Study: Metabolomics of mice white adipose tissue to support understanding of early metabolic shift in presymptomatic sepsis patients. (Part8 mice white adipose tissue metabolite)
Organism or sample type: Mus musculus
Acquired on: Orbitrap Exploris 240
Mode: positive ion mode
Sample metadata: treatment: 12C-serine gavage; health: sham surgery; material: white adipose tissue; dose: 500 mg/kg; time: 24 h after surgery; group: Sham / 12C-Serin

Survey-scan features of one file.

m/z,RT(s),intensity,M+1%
322.295,617,8.8e4,-
187.096,617,7.8e4,-
448.350,617,7.5e4,-
366.322,617,6.4e4,-
254.248,617,6.2e4,-
154.123,617,5.9e4,-
130.123,617,5.8e4,-
305.269,618,2.0e5,-
207.174,618,8.8e4,-
479.371,618,8.1e4,-
135.080,618,7.9e4,-
347.125,618,7.0e4,-
684.203,618,7.0e4,-
93.070,618,6.3e4,-
256.300,618,6.3e4,-
499.816,618,5.6e4,-
283.263,618,3.8e5,20
325.235,618,1.9e5,-
97.101,618,9.1e4,-
265.253,618,8.8e4,-
137.096,618,8.4e4,-
507.794,618,8.3e4,-
521.773,618,7.8e4,-
352.246,618,7.8e4,-
678.479,618,7.5e4,-
181.987,618,6.3e4,-
527.403,619,1.9e5,57
590.426,619,9.2e4,-
111.080,619,8.3e4,-
84.044,619,8.2e4,-
244.227,619,7.6e4,-
469.295,619,7.1e4,-
369.384,619,5.9e4,-
285.206,619,5.9e4,-
634.453,620,8.8e4,-
337.272,620,6.8e4,-
152.969,620,7.5e4,-
141.001,620,6.3e4,-
399.272,621,1.2e5,-
434.852,621,7.1e4,-
